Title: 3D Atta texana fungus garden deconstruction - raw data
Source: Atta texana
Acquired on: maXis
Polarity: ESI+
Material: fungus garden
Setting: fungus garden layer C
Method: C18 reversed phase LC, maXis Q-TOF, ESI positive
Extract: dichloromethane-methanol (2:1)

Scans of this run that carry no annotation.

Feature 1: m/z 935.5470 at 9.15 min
935.547:451 933.534:275 917.545:180 915.529:152 657.255:301 641.246:154 640.250:401 639.243:999 635.282:241 623.243:149 607.255:181 593.274:330 592.276:152 579.227:226

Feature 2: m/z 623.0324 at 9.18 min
623.032:927 621.448:334 558.016:358 541.009:110 540.006:999 477.990:406 475.993:277 455.988:182 415.973:148 413.978:146 393.972:266 351.961:113 331.954:142 289.943:87

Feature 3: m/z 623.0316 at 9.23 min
623.031:857 558.017:307 541.011:137 540.007:999 477.991:404 475.993:194 455.990:194 415.972:128 413.977:119 393.972:200 351.960:97 301.183:105 289.943:77 181.122:216

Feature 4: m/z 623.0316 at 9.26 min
623.032:934 558.019:283 541.005:124 540.007:999 477.991:403 475.993:205 457.984:60 455.986:170 437.340:101 415.972:137 413.979:160 393.970:257 351.959:107 331.954:135

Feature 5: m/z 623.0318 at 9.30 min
623.030:879 558.017:338 541.011:131 540.007:999 477.988:374 475.993:222 455.988:178 415.972:157 413.975:174 393.972:260 351.959:97 331.953:129 291.938:86 289.945:120

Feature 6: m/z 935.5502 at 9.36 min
935.547:999 933.552:466 919.542:240 918.541:379 917.520:344 658.222:285 657.212:825 639.240:741 624.257:297 609.270:368 607.255:254 592.263:256 591.255:514 536.234:226

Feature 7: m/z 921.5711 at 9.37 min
921.570:257 919.556:200 903.559:150 901.548:159 883.538:102 644.277:201 643.276:527 642.270:166 626.268:428 625.264:999 593.276:97 593.242:104 591.260:133 583.255:100

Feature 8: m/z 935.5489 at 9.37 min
935.551:999 933.542:279 917.539:569 657.219:236 640.235:225 639.250:388 609.263:199 608.257:219 607.253:341 606.285:245 593.276:249 592.265:340 591.262:363 537.250:211

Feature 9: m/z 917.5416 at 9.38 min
917.532:238 901.551:453 643.279:327 625.266:999 623.253:209 609.269:267 606.245:208 605.241:535 594.279:221 593.270:435 592.265:402 591.261:369 565.244:216 520.248:243

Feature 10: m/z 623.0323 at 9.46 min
623.032:861 621.444:94 558.015:286 541.007:112 540.007:999 478.990:66 477.990:432 475.993:185 455.988:172 415.972:119 413.979:114 393.970:146 331.955:78 289.941:58

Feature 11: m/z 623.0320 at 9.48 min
623.032:989 558.015:430 541.003:97 540.007:999 477.988:300 475.993:252 455.987:132 415.973:224 413.978:138 393.972:222 351.959:96 331.955:127 289.943:80 125.992:83

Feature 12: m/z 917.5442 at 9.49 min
917.544:453 901.534:238 801.454:282 641.268:254 623.249:343 605.238:261 594.279:270 593.273:999 592.266:573 591.263:319 552.262:233 533.249:375 521.251:228 520.249:449

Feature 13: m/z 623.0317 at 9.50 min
623.033:917 558.018:268 541.009:85 540.007:999 477.988:307 475.992:252 455.987:158 415.974:143 413.976:122 393.971:276 351.960:81 331.957:151 289.944:100 269.934:64

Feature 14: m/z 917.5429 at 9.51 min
917.541:400 901.554:245 899.526:216 623.247:457 623.210:431 605.236:202 594.277:335 593.274:999 592.266:416 591.259:340 575.263:260 551.262:365 533.260:383 520.238:478

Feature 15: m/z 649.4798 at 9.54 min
649.477:999 647.511:37 647.458:29 646.503:49 631.469:20 469.360:77 468.357:146 355.231:17 285.149:18 257.109:22 222.127:22 204.112:92 200.082:20 185.057:28

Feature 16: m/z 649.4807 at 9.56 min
649.480:999 647.464:42 647.356:23 646.503:41 495.267:25 470.380:22 469.359:44 468.360:187 327.194:22 271.130:23 257.117:45 209.113:32 204.112:102 200.081:24

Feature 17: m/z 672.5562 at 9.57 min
337.239:43 217.124:87 205.121:40 203.106:123 182.128:57 181.123:349 177.090:102 175.077:40 166.094:124 165.091:999 163.112:84 135.118:57 125.059:39 111.045:41

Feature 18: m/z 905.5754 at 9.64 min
905.578:999 903.564:172 902.546:40 885.558:117 629.286:76 628.284:318 627.281:827 626.273:330 594.282:41 593.274:104 592.266:41 568.260:136 567.261:390 533.253:55

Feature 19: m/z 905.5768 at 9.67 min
905.577:773 903.560:273 886.549:126 885.552:132 629.284:142 628.284:360 627.280:999 626.276:400 609.275:120 594.280:200 593.272:358 568.261:183 567.259:350 533.250:131

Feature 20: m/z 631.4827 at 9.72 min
629.503:160 587.518:62 493.390:65 474.328:69 460.324:464 459.322:999 355.081:67 275.285:75 151.070:79 147.119:194 145.099:89 131.089:61 97.033:78 95.084:103

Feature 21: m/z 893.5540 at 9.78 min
893.552:142 617.265:46 616.263:78 615.255:145 584.223:23 541.251:70 540.244:377 539.241:999 380.168:31 121.106:24

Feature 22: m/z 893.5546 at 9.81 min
893.547:170 617.270:21 616.256:64 615.259:142 583.223:31 541.247:63 540.243:377 539.242:999

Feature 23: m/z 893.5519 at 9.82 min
893.554:119 616.261:49 615.257:137 583.229:41 541.246:67 540.244:323 539.241:999

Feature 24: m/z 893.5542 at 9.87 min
893.553:150 616.263:56 615.256:157 614.249:25 583.232:32 541.248:64 540.244:320 539.241:999

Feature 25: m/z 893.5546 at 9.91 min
893.557:137 616.261:60 615.255:153 614.254:22 541.245:50 540.245:353 539.241:999

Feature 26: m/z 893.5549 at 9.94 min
893.557:112 616.262:62 615.256:138 614.251:21 541.248:69 540.246:378 539.242:999 538.233:24

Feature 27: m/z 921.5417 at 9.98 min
921.546:428 919.562:384 917.552:150 901.549:181 644.244:399 643.238:999 626.229:155 625.263:433 625.231:307 599.241:160 583.219:310 556.227:388 538.255:289 537.246:230

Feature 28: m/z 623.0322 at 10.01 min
623.034:894 558.017:283 541.011:120 540.006:999 477.988:349 475.997:172 457.978:122 455.984:243 415.974:151 413.978:168 393.973:236 331.953:197 290.929:121 245.934:122

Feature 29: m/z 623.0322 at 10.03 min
623.032:999 606.459:176 558.018:333 541.001:261 540.000:768 477.990:380 475.992:217 415.970:182 413.970:280 393.969:326 333.943:173 331.950:279 274.928:132 163.113:136

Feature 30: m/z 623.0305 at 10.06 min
623.034:964 605.456:96 558.019:376 540.992:68 540.005:999 477.987:263 475.991:283 457.982:74 455.992:140 415.972:154 413.975:116 411.979:73 393.971:247 353.959:75

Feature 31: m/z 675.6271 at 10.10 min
675.627:999 641.594:53 634.499:51 611.505:58 569.464:63 567.447:51 265.192:51 236.164:59 197.191:53 191.176:52 149.133:58 147.118:90 129.069:65 121.102:52

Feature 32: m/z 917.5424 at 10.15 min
903.567:276 901.539:141 692.323:271 691.314:643 673.305:155 640.249:186 639.245:430 623.236:131 622.238:411 621.232:999 593.277:222 591.261:132 589.207:163 561.211:166

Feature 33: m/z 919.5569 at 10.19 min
919.558:748 903.564:202 902.547:208 901.549:280 692.318:380 691.313:999 673.308:180 635.290:223 608.261:163 607.257:191 594.279:212 593.275:574 538.256:165 535.232:221

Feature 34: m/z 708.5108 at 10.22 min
665.455:54 664.457:146 663.457:450 609.394:60 608.393:351 607.392:810 553.335:42 552.330:301 551.328:999 497.270:62 496.268:192 495.267:823 439.207:190 423.363:152

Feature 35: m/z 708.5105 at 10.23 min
665.461:48 664.456:208 663.452:466 609.398:68 608.393:324 607.390:790 553.335:61 552.331:347 551.328:999 497.272:40 496.269:277 495.265:990 440.207:45 439.203:195

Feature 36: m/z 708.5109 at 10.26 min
665.460:44 664.456:189 663.452:457 609.396:57 608.393:288 607.391:760 553.335:71 552.331:333 551.328:993 497.272:55 496.269:281 495.265:999 440.208:49 439.203:198

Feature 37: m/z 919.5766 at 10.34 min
919.586:999 902.559:149 901.544:172 642.304:253 641.296:839 640.283:307 639.250:167 623.291:150 622.267:143 621.235:125 609.274:307 593.283:215 582.279:163 581.277:291

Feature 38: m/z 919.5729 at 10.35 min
917.538:245 902.537:186 901.543:324 643.236:223 642.296:611 641.291:999 640.279:567 622.275:240 593.278:257 591.264:246 582.277:156 581.276:318 578.289:176 535.249:166

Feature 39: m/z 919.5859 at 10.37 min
919.589:999 917.547:105 643.296:72 642.294:280 641.294:780 640.289:276 635.281:101 621.259:61 609.271:62 593.276:126 582.299:79 581.280:284 537.247:99 534.236:110

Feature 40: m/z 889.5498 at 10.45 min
889.548:355 887.565:221 615.257:181 612.254:372 611.250:999 610.244:247 609.261:158 594.279:372 593.277:849 592.268:200 551.229:486 549.246:165 539.240:398 533.253:119

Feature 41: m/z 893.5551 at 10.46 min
893.551:240 890.549:104 889.524:36 617.266:25 616.265:87 615.258:295 612.246:54 611.260:94 610.226:23 583.228:43 551.228:88 541.247:48 540.241:371 539.241:999

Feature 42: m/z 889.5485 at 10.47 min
889.539:321 887.569:184 615.257:375 612.251:204 611.251:430 610.257:190 609.272:112 594.279:198 593.274:558 592.269:225 551.228:248 539.240:999 534.257:88 533.261:166

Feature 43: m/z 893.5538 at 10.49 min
893.557:310 891.553:23 890.565:29 617.264:51 616.258:105 615.256:341 614.259:37 583.221:38 541.245:40 540.245:364 539.240:999 538.236:27

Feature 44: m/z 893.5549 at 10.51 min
893.552:313 890.545:20 617.258:26 616.261:146 615.256:331 614.254:22 583.233:34 570.256:22 542.241:25 541.251:49 540.241:357 539.240:999

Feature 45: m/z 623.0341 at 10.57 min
623.032:795 621.394:120 558.014:470 541.007:251 540.005:999 537.997:93 478.993:98 477.993:527 455.983:238 415.967:203 395.979:102 393.971:229 336.945:114 168.001:101

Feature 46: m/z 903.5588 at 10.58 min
903.553:549 901.544:999 886.550:110 885.546:129 884.539:305 883.540:422 824.490:111 823.514:153 625.254:280 608.262:105 607.257:125 607.204:124 593.277:118 591.259:103

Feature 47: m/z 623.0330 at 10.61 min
623.034:999 558.013:379 541.007:169 540.007:562 478.979:136 477.990:725 475.996:238 455.983:303 434.960:153 413.973:142 393.975:234 351.961:195 331.952:154 289.953:129

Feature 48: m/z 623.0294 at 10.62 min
623.038:779 558.019:201 540.006:999 477.988:466 476.003:377 457.984:129 455.984:272 439.353:196 415.966:221 413.971:275 393.968:374 353.954:232 289.939:221 274.930:127

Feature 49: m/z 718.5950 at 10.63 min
718.591:999 716.545:80 460.290:62 459.308:70 379.230:49 369.258:73 276.158:59 243.125:48 161.139:46 155.095:64 149.095:78 139.110:73 135.120:47 132.103:48

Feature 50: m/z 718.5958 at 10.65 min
718.595:999 715.558:66 629.570:52 589.151:54 460.300:73 459.280:91 447.354:59 427.250:57 277.175:53 260.206:52 207.096:55 205.196:48 167.109:53 95.087:56

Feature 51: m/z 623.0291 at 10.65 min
623.029:933 558.019:284 540.005:999 477.988:330 475.990:183 455.987:103 413.982:146 393.966:319 353.954:98 351.958:103 349.979:145 331.957:193 289.943:130 247.934:118

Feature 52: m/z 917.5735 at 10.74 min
917.567:573 900.537:137 899.542:176 886.554:348 885.552:304 641.275:117 640.288:310 639.281:999 608.254:124 607.252:322 606.258:152 579.263:361 565.241:261 552.267:168

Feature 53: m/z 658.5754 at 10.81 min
424.374:185 423.360:613 406.351:293 405.352:999 269.225:152 245.190:142 219.172:139 217.193:190 217.157:211 205.198:147 203.181:244 199.148:186 191.180:281 173.133:192

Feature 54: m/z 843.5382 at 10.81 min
843.542:79 841.634:33 781.588:51 567.249:145 566.248:434 565.244:999 521.246:73 504.245:242 503.243:514 491.195:53 477.273:39 473.213:36 252.151:49 164.112:43

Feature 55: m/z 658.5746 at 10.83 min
424.364:189 423.362:497 406.355:323 405.352:999 309.256:93 285.221:109 269.225:117 217.195:195 217.160:314 215.178:133 203.178:113 191.178:368 189.163:157 177.164:145

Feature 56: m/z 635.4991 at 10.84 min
635.501:375 633.396:54 619.484:57 618.487:400 618.388:48 617.489:999 436.476:38 411.374:47 310.314:92 203.153:45 198.131:38 195.138:40 175.154:66 95.085:38

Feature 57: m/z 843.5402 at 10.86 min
843.537:95 567.243:35 566.252:488 565.332:26 565.244:999 564.233:51 522.257:40 521.255:152 505.259:26 504.247:220 503.245:649 477.264:35 233.118:27 229.200:25

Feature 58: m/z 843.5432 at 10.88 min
843.554:41 567.242:85 566.244:374 565.243:999 564.242:49 522.262:46 521.262:85 505.242:37 504.242:230 503.242:504

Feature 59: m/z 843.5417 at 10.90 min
843.537:168 841.681:34 567.252:126 566.250:386 565.372:32 565.246:999 564.234:37 523.271:42 522.260:83 521.248:261 504.243:182 503.242:620 171.123:35 149.144:50

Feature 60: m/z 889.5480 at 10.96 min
887.564:117 613.272:36 612.252:162 611.250:527 610.241:80 595.250:95 594.246:356 593.239:999 592.267:43 561.208:71 552.226:51 551.231:55 534.222:62 533.218:178

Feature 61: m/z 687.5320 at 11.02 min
687.530:999 669.635:47 467.413:44 461.326:133 460.329:236 459.324:954 375.336:44 282.298:28 282.274:38 264.271:57 207.100:36 195.094:44 145.102:31 135.118:36

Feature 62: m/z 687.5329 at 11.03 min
687.530:973 685.434:45 668.631:46 622.531:38 461.341:85 460.325:275 459.325:999 380.240:51 303.271:37 282.284:94 267.136:39 265.252:55 239.082:34 132.101:45

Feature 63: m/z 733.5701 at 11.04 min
730.593:54 717.574:60 716.574:134 715.570:218 654.533:58 483.398:53 333.192:64 294.206:108 293.211:999 262.218:55 251.203:86 247.138:59 159.120:77 109.102:57

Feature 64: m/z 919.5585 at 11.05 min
919.560:999 903.568:80 902.559:91 901.560:172 832.549:205 815.547:108 643.283:93 641.260:275 623.248:377 563.236:96 538.262:86 536.238:93 504.244:86 503.240:84

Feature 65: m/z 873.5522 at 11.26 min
873.550:516 871.576:49 598.248:21 597.263:92 596.256:404 595.254:999 594.246:292 593.281:79 592.287:36 537.241:22 536.236:233 535.233:557 503.241:39 109.104:22

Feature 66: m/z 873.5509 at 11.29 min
873.552:441 597.259:66 596.259:356 595.253:999 594.245:295 563.226:22 537.241:38 536.237:159 535.234:577

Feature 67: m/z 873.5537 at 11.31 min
873.554:468 871.576:32 598.270:26 597.259:76 596.260:349 595.254:999 594.247:247 593.274:41 537.239:62 536.238:202 535.233:627

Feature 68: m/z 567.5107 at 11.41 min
567.513:315 429.281:43 327.337:124 311.310:301 310.311:638 309.322:77 300.301:44 299.301:87 284.286:47 283.290:265 282.279:999 281.295:204 267.273:48 133.972:47

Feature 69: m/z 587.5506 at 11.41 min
587.546:999 297.279:20 290.910:21 283.264:35 248.099:25 167.058:25 125.092:21 124.122:27 121.101:22

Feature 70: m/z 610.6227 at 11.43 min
566.569:89 565.566:117 328.338:74 327.335:298 311.311:270 310.310:988 309.326:211 300.308:48 299.308:414 283.283:165 282.278:999 281.294:232

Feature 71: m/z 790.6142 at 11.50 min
787.602:47 724.633:121 723.629:430 722.623:999 719.571:49 473.251:47 422.275:46 421.289:98 421.266:59 420.266:319 363.252:50 171.117:51

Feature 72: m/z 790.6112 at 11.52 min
725.643:60 724.638:149 723.628:659 722.627:999 588.031:42 421.278:66 420.266:206 340.295:53 125.098:55 120.987:43

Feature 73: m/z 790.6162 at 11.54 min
743.945:34 724.637:92 723.627:414 722.629:999 505.453:39 504.005:41 436.300:41 422.265:47 420.271:213 411.321:43 255.230:43 201.048:39 146.018:50 127.077:52

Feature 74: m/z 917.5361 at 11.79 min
917.538:199 641.261:204 640.253:478 639.243:644 622.235:297 621.232:999 595.250:97 581.229:110 579.216:114 553.236:115 552.234:101 536.261:112 535.233:143 517.225:160

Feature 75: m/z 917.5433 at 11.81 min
917.533:115 901.544:100 640.250:201 639.247:847 624.242:97 623.241:140 622.234:423 621.232:999 593.232:108 580.234:109 579.224:205 553.246:156 535.237:198 534.224:95

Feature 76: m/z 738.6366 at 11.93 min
735.570:65 735.532:47 550.981:50 439.356:57 438.348:317 437.342:999 395.174:47 377.322:107 311.270:51 239.186:51 239.099:191 167.054:97 157.083:53 133.976:64

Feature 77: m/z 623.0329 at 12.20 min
623.032:856 558.016:416 541.009:106 540.006:999 477.987:389 475.996:246 455.985:181 413.975:236 393.973:263 353.958:65 351.960:106 331.956:136 289.946:130 204.976:64

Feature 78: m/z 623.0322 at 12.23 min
623.033:827 558.020:267 541.005:133 540.005:999 477.987:357 475.992:165 455.987:182 415.972:124 413.976:165 393.971:178 351.959:113 331.948:122 289.947:99 269.937:70

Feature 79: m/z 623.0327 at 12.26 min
623.031:999 558.013:308 540.008:966 478.993:100 477.989:458 475.996:238 455.987:248 415.974:149 413.976:162 393.966:207 331.949:121 226.954:95 216.922:102 158.965:131

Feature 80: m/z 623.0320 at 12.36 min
623.031:999 558.016:291 541.008:115 540.005:995 477.987:418 475.990:219 457.985:60 455.988:174 415.971:171 413.976:127 393.971:199 351.961:81 331.952:123 289.943:59

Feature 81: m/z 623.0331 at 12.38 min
623.033:876 558.017:381 541.008:82 540.005:999 477.989:428 475.994:239 457.984:82 455.987:199 415.971:146 413.976:166 393.972:227 351.960:118 331.952:127 287.948:89

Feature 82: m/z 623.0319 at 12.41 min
623.032:999 558.017:370 541.008:130 540.007:992 477.988:530 475.994:222 457.981:58 455.986:181 415.971:166 413.978:164 393.971:221 351.960:98 331.953:128 289.944:95

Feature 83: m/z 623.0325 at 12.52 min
623.033:944 558.018:293 541.007:112 540.006:999 478.990:54 477.990:368 475.994:176 457.984:75 455.988:191 415.974:126 413.977:110 393.971:216 351.960:87 331.954:143

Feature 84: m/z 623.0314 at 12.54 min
623.032:970 558.016:344 541.010:137 540.006:999 477.989:419 475.993:192 457.985:52 455.988:180 415.973:122 413.976:129 393.970:207 351.960:98 331.954:136 289.944:66

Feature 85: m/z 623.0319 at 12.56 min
623.031:952 558.016:299 541.007:118 540.005:999 477.989:355 475.995:196 457.983:57 455.988:172 415.971:127 413.976:155 393.971:199 353.956:48 351.961:58 331.952:109

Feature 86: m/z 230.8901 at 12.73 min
228.930:286 210.921:957 209.951:342 192.916:646 189.116:296 184.929:406 182.928:356 165.038:314 152.989:286 150.940:300 149.084:364 124.087:999 121.971:625 113.964:431

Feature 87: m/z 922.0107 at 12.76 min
922.016:999 758.672:65 734.065:54 731.823:74 712.186:87 677.987:54 662.124:51 623.023:72 622.027:162 324.850:63 318.784:51 301.140:62 294.918:51 140.071:62

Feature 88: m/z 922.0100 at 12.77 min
922.010:999 902.898:88 804.599:74 757.983:72 705.948:72 642.819:78 623.031:132 622.032:201 511.359:72 305.138:71 292.906:72 261.012:75 246.982:80 178.981:92

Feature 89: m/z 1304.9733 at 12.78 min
936.989:60 935.345:63 931.739:55 724.965:69 711.949:134 705.977:96 704.960:100 703.963:418 702.967:128 701.962:999 685.944:57 683.944:92 623.037:136 622.029:205

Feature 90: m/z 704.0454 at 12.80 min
645.012:175 644.013:999 638.151:47 629.664:45 622.031:105 602.035:83 570.816:45 564.717:42 539.955:43 533.898:42 420.798:41 272.857:42 232.932:42 140.083:42

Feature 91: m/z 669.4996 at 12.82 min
650.478:26 624.040:29 623.999:27 623.032:237 622.028:999 602.014:42 558.014:33 541.007:23 540.005:125 478.988:23 366.303:22 355.974:33 331.947:31 287.947:27
